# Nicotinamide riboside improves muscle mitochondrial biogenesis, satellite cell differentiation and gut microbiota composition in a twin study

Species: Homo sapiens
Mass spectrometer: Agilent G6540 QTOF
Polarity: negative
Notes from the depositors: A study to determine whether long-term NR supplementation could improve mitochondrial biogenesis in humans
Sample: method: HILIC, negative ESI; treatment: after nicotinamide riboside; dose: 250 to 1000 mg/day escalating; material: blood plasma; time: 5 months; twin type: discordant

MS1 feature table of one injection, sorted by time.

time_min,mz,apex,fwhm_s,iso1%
6.96,280.989,8.3e2,5,-
6.96,747.004,8.2e2,20,-
6.98,344.986,9.6e2,9,-
6.98,372.992,8.9e2,4,-
6.98,434.997,8.8e2,12,-
6.98,482.999,8.4e2,15,-
6.99,600.994,8.9e2,4,-
6.99,453.001,8.8e2,9,-
7.00,318.986,1.0e3,14,-
7.00,522.995,9.1e2,11,-
7.01,495.001,8.5e2,7,-
7.01,641.002,8.2e2,54,-
7.01,423.005,8.2e2,5,-
7.02,368.990,9.9e2,20,-
7.02,548.998,9.1e2,19,-
7.02,341.004,8.5e2,11,-
7.03,468.993,8.9e2,7,-
7.04,470.994,1.2e3,15,-
7.04,356.991,1.1e3,7,-
7.04,711.000,8.5e2,28,-
7.04,456.991,8.4e2,5,-
7.07,454.999,8.5e2,18,-
7.07,540.995,8.3e2,21,-
7.08,388.994,9.9e2,15,-
7.08,426.997,9.4e2,5,-
7.09,378.997,9.3e2,5,-
7.09,502.995,8.1e2,21,-
7.10,292.987,9.1e2,14,-
7.11,408.992,1.2e3,17,-
7.11,314.989,9.2e2,13,-
7.12,498.992,9.2e2,9,-
7.12,383.001,8.3e2,7,-
7.12,505.002,8.2e2,8,-
7.13,632.994,9.1e2,4,-
7.13,560.994,8.3e2,22,-
7.14,350.992,1.1e3,32,-
7.14,583.002,8.7e2,18,-
7.14,456.998,8.2e2,14,-
7.15,400.991,1.3e3,14,-
7.16,376.988,1.0e3,17,-
7.16,659.001,8.6e2,38,-
7.17,661.003,8.3e2,43,-
7.18,643.005,8.6e2,17,-
7.19,514.995,9.9e2,13,-
7.19,503.000,9.4e2,8,-
7.20,406.997,8.7e2,22,-
7.20,550.995,8.4e2,13,-
7.21,532.998,9.2e2,11,-
7.21,246.999,9.1e2,10,-
7.24,517.000,9.9e2,31,-
7.24,554.999,9.3e2,27,-
7.24,434.993,9.0e2,17,-
7.25,358.996,1.3e3,24,-
7.25,340.997,1.1e3,9,-
7.26,226.994,9.8e2,30,-
7.26,294.988,9.1e2,19,-
7.26,396.994,9.0e2,25,-
7.26,472.998,8.9e2,13,-
7.26,416.994,8.4e2,25,-
7.26,637.004,8.4e2,32,-
7.27,594.997,8.4e2,36,-
7.27,376.993,8.3e2,10,-
7.28,504.997,8.8e2,22,-
7.28,536.994,8.6e2,14,-
7.29,338.997,8.6e2,6,-
7.29,438.991,8.4e2,9,-
7.29,424.993,8.4e2,12,-
7.29,490.998,8.4e2,6,-
7.29,226.990,8.3e2,6,-
7.30,408.993,1.0e3,9,-
7.30,476.994,9.3e2,9,-
7.30,336.993,8.6e2,35,-
7.30,656.992,8.4e2,10,-
7.31,344.990,1.1e3,23,-
7.31,450.993,9.7e2,30,-
7.31,370.994,8.8e2,6,-
7.31,598.999,8.3e2,21,-
7.32,629.003,8.9e2,15,-
7.32,402.997,8.6e2,17,-
7.32,454.995,8.2e2,17,-
7.33,482.994,8.8e2,17,-
7.33,537.002,8.2e2,20,-
7.34,440.996,1.0e3,50,-
7.34,470.993,9.6e2,24,-
7.34,308.995,9.4e2,11,-
7.34,318.986,8.8e2,17,-
7.34,438.998,8.5e2,4,-
7.34,372.992,8.3e2,4,-
7.35,350.990,1.0e3,9,-
7.35,480.996,8.3e2,67,-
7.36,338.990,1.1e3,4,-
7.36,368.987,9.3e2,3,-
7.36,412.997,8.7e2,7,-
7.37,444.996,9.5e2,14,-
7.38,422.998,1.0e3,10,-
7.38,502.992,8.3e2,4,-
7.38,494.998,8.3e2,13,-
7.39,488.998,8.5e2,4,-
7.39,250.995,8.2e2,14,-
7.40,472.993,9.4e2,13,-
7.40,587.002,8.5e2,35,-
7.41,400.993,9.4e2,12,-
7.41,352.997,9.3e2,4,-
7.42,597.006,9.2e2,6,-
7.43,602.996,8.2e2,22,-
7.43,398.993,8.2e2,11,-
7.43,552.992,8.2e2,26,-
7.44,314.990,1.1e3,24,-
7.44,564.995,8.8e2,24,-
7.44,729.004,8.1e2,15,-
7.46,468.990,9.1e2,10,-
7.46,324.995,9.0e2,2,-
7.47,566.997,8.4e2,10,-
7.47,376.989,8.1e2,4,-
7.48,341.001,9.0e2,10,-
7.48,647.000,8.6e2,33,-
7.48,456.995,8.6e2,24,-
7.48,533.003,8.3e2,5,-
7.49,458.987,9.5e2,9,-
7.49,523.001,8.5e2,23,-
7.49,637.000,8.3e2,17,-
7.50,438.991,8.1e2,6,-
7.51,391.000,1.0e3,23,-
7.51,244.988,8.2e2,3,-
7.52,338.994,8.9e2,2,-
7.52,340.996,8.4e2,13,-
7.53,500.997,8.8e2,29,-
7.55,246.960,1.1e3,4,-
7.56,302.988,9.3e2,10,-
7.59,294.984,9.9e2,23,-
7.59,259.000,8.4e2,50,-
7.60,440.999,9.7e2,12,-
7.60,570.995,8.6e2,4,-
7.60,556.998,8.3e2,3,-
7.61,256.987,9.1e2,21,-
7.61,160.842,8.8e2,9,-
7.62,460.999,8.3e2,9,-
7.62,502.996,8.2e2,5,-
7.63,350.990,1.1e3,21,-
7.63,376.990,8.9e2,7,-
7.64,370.992,8.9e2,18,-
7.64,180.990,8.3e2,11,-
7.65,348.997,1.3e3,6,-
7.65,713.001,8.3e2,20,-
7.65,308.995,8.3e2,5,-
7.66,308.998,1.2e3,15,-
7.66,554.998,1.0e3,23,-
7.66,332.997,8.7e2,17,-
7.67,552.998,8.8e2,4,-
7.67,564.997,8.7e2,15,-
7.67,492.997,8.7e2,26,-
7.67,698.997,8.3e2,9,-
7.67,572.991,8.3e2,6,-
7.69,423.002,1.1e3,11,-
7.69,524.995,9.4e2,2,-
7.69,382.998,9.2e2,14,-
7.69,390.996,9.0e2,10,-
7.69,608.991,8.4e2,11,-
7.70,356.992,1.0e3,7,-
7.71,226.995,9.6e2,15,-
7.71,464.996,9.1e2,7,-
7.72,466.993,9.6e2,4,-
7.74,504.999,1.1e3,39,-
7.74,486.996,9.1e2,45,-
7.76,394.992,8.6e2,31,-
7.76,372.999,8.2e2,12,-
7.77,470.992,1.1e3,7,-
7.77,368.991,9.7e2,28,-
7.77,278.987,8.3e2,7,-
7.77,511.000,8.2e2,44,-
7.79,408.993,1.0e3,22,-
7.79,643.003,8.8e2,12,-
7.80,218.989,1.2e3,19,-
7.80,247.001,1.2e3,7,-
7.81,344.994,1.0e3,6,-
7.81,389.000,9.6e2,17,-
7.81,508.993,8.9e2,21,-
7.81,322.993,8.4e2,12,-
7.82,458.992,8.3e2,8,-
7.83,478.999,8.2e2,18,-
7.83,733.001,8.2e2,69,-
7.83,476.996,8.1e2,17,-
7.84,550.997,9.6e2,23,-
7.84,490.994,9.2e2,45,-
7.84,274.993,8.8e2,12,-
7.84,250.995,8.7e2,12,-
7.84,470.999,8.2e2,6,-
7.85,516.997,9.1e2,49,-
7.86,244.988,9.8e2,14,-
7.86,416.995,9.1e2,4,-
7.87,370.995,9.2e2,12,-
7.88,376.991,1.2e3,29,-
7.88,454.994,9.7e2,21,-
7.88,660.993,9.0e2,7,-
7.89,418.990,9.4e2,29,-
7.89,432.997,9.2e2,33,-
7.89,448.997,8.5e2,13,-
7.89,430.997,8.5e2,11,-
7.89,438.995,8.4e2,18,-
7.90,314.991,1.0e3,20,-
7.90,494.992,8.1e2,14,-
7.91,484.995,9.5e2,15,-
7.93,456.996,8.7e2,29,-
7.93,468.991,8.7e2,7,-
7.93,615.001,8.4e2,30,-
7.94,356.997,9.7e2,10,-
7.95,544.998,8.7e2,11,-
7.96,502.995,1.1e3,14,-
7.96,482.995,8.2e2,40,-
7.97,434.997,8.3e2,18,-
7.98,552.989,8.4e2,7,-
7.99,534.995,9.2e2,41,-
7.99,486.991,9.0e2,6,-
7.99,340.996,8.8e2,10,-
7.99,532.995,8.8e2,25,-
7.99,754.998,8.1e2,20,-
8.01,300.993,1.1e3,25,-
8.01,350.990,9.6e2,13,-
8.01,366.988,9.0e2,4,-
8.01,408.994,8.8e2,18,-
8.01,530.991,8.2e2,4,-
8.02,400.990,1.1e3,4,-
8.02,644.998,9.0e2,17,-
8.03,522.994,9.0e2,13,-
8.04,268.985,1.0e3,6,-
8.04,458.993,1.0e3,13,-
8.04,326.988,9.8e2,12,-
8.04,444.995,8.9e2,9,-
8.04,436.993,8.2e2,17,-
8.05,332.996,1.1e3,2,-
8.05,368.989,8.9e2,9,-
8.06,358.995,1.2e3,15,-
8.06,488.997,9.0e2,34,-
8.07,344.986,8.8e2,3,-
8.07,455.001,8.6e2,4,-
8.07,390.996,8.4e2,7,-
8.09,134.865,1.2e3,8,-
8.11,538.831,1.2e3,5,-
8.12,605.002,8.3e2,12,-
8.15,402.998,8.2e2,10,-
8.16,218.988,9.2e2,24,-
8.16,464.999,8.9e2,12,-
8.17,132.868,9.1e2,9,-
8.18,268.989,1.0e3,13,-
8.18,244.984,9.1e2,4,-
8.20,376.988,1.1e3,6,-
8.20,368.996,9.2e2,4,-
8.20,318.987,8.3e2,7,-
8.24,226.994,1.1e3,8,-
8.25,598.998,9.3e2,7,-
8.25,448.995,8.6e2,9,-
8.26,452.996,8.9e2,4,-
8.27,597.001,9.1e2,18,-
8.27,634.995,8.2e2,7,-
8.27,162.839,8.2e2,17,-
8.28,160.842,9.0e2,25,-
8.28,473.001,8.3e2,7,-
8.29,388.994,8.9e2,12,-
8.29,465.001,8.4e2,7,-
8.30,294.987,1.1e3,20,-
8.30,506.997,1.0e3,15,-
8.30,613.004,9.0e2,17,-
8.32,499.000,8.3e2,6,-
8.33,515.001,9.1e2,29,-
8.36,490.995,9.8e2,2,-
8.36,564.998,8.6e2,15,-
8.36,396.995,8.2e2,21,-
8.37,400.993,8.4e2,44,-
8.38,244.986,1.1e3,13,-
8.38,484.990,9.6e2,7,-
8.39,338.994,8.9e2,12,-
8.42,318.985,1.0e3,21,-
8.42,572.995,9.8e2,11,-
8.42,630.992,8.6e2,7,-
8.42,334.994,8.5e2,15,-
8.43,561.005,8.2e2,8,-
8.44,256.987,1.1e3,2,-
8.45,693.002,8.1e2,13,-
8.46,340.997,8.5e2,11,-
8.49,452.992,8.7e2,13,-
8.50,408.992,1.1e3,28,-
8.50,314.991,8.5e2,8,-
8.51,350.991,8.9e2,13,-
8.52,268.987,1.1e3,16,-
8.56,350.994,9.4e2,10,-
8.56,356.996,9.2e2,9,-
8.56,510.999,8.5e2,10,-
8.58,276.993,1.2e3,32,-
8.58,466.993,8.2e2,10,-
8.59,468.992,8.3e2,16,-
8.59,569.003,8.3e2,24,-
8.59,560.995,8.3e2,13,-
8.61,587.003,9.0e2,11,-
8.62,413.000,8.8e2,5,-
8.64,505.001,9.1e2,9,-
8.65,552.998,8.7e2,24,-
8.66,439.000,1.0e3,25,-
8.66,449.002,9.2e2,4,-
8.66,372.998,8.7e2,14,-
8.66,332.997,8.2e2,23,-
8.66,490.996,8.2e2,10,-
8.67,324.990,1.0e3,12,-
8.67,480.998,8.7e2,41,-
8.68,456.993,8.2e2,20,-
8.69,406.994,8.9e2,50,-
8.71,388.995,9.7e2,10,-
8.71,536.999,9.0e2,3,-
8.72,472.999,9.8e2,20,-
8.73,274.992,9.5e2,8,-
8.73,350.992,9.1e2,17,-
8.74,356.995,1.1e3,9,-
8.74,1033.990,1.1e3,24,-
8.74,566.994,8.2e2,15,-
8.75,342.987,8.5e2,6,-
8.75,532.996,8.5e2,8,-
8.79,548.998,1.1e3,9,-
8.80,440.996,9.6e2,50,-
8.80,617.002,8.4e2,12,-
8.82,268.987,1.1e3,25,-
8.82,490.994,9.3e2,21,-
8.82,633.001,9.2e2,5,-
8.82,681.002,8.5e2,21,-
8.84,368.997,8.9e2,7,-
8.86,372.993,9.7e2,7,-
8.86,472.994,8.4e2,32,-
8.87,300.993,9.3e2,17,-
8.88,376.986,1.1e3,8,-
8.88,584.994,9.3e2,24,-
8.89,338.999,1.0e3,13,-
8.89,458.992,8.8e2,12,-
8.90,533.002,1.2e3,10,-
8.90,416.998,8.5e2,17,-
8.91,488.998,1.0e3,12,-
8.91,573.000,8.4e2,29,-
8.91,597.000,8.3e2,54,-
8.92,294.986,9.7e2,14,-
8.93,390.999,1.0e3,21,-
8.93,530.994,8.6e2,13,-
8.94,451.000,9.2e2,7,-
8.94,699.003,8.6e2,12,-
8.94,358.997,8.4e2,9,-
8.94,534.996,8.4e2,14,-
8.96,318.985,9.9e2,31,-
8.96,614.992,8.9e2,11,-
8.96,486.999,8.3e2,24,-
8.96,474.995,8.3e2,34,-
8.97,316.991,8.8e2,9,-
8.98,274.993,8.4e2,7,-
8.99,400.993,8.6e2,12,-
8.99,403.002,8.3e2,6,-
8.99,520.993,8.1e2,12,-
9.00,354.999,8.9e2,2,-
9.01,502.993,8.9e2,6,-
9.02,302.989,8.3e2,24,-
9.02,423.000,8.1e2,26,-
9.03,408.994,9.7e2,31,-
9.04,356.993,1.0e3,8,-
9.04,358.995,1.0e3,24,-
9.04,702.996,8.1e2,6,-
9.07,432.996,8.9e2,33,-
9.07,649.001,8.7e2,14,-
9.07,382.996,8.2e2,6,-
9.08,482.995,9.8e2,9,-
9.12,580.996,8.2e2,13,-
9.13,341.000,1.0e3,9,-
9.15,294.985,9.8e2,4,-
9.17,470.993,1.1e3,5,-
9.17,456.993,9.4e2,28,-
9.17,769.008,9.3e2,15,-
9.18,186.103,1.1e3,4,-
9.18,356.997,1.1e3,29,-
9.18,346.994,9.4e2,4,-
9.18,537.001,8.6e2,35,-
9.18,262.993,8.3e2,21,-
9.20,376.990,9.8e2,28,-
9.20,534.993,8.9e2,6,-
9.21,306.996,9.1e2,10,-
9.22,314.992,1.0e3,12,-
9.22,391.001,9.1e2,4,-
9.25,368.994,9.4e2,2,-
9.25,350.993,9.1e2,18,-
9.25,495.002,8.6e2,7,-
9.25,318.990,8.2e2,15,-
9.26,584.995,9.8e2,17,-
9.26,300.992,9.0e2,9,-
9.26,440.994,8.9e2,6,-
9.26,384.990,8.8e2,6,-
9.28,244.987,1.2e3,24,-
9.29,394.992,9.6e2,9,-
9.29,410.999,8.2e2,6,-
9.30,455.004,1.0e3,4,-
9.30,400.995,9.7e2,28,-
9.30,113.989,8.1e2,19,-
9.31,372.997,8.4e2,21,-
9.33,468.995,9.1e2,33,-
9.33,322.996,8.6e2,9,-
9.33,338.997,8.4e2,9,-
9.34,605.000,1.0e3,10,-
9.34,488.993,8.3e2,10,-
9.35,326.991,1.2e3,40,-
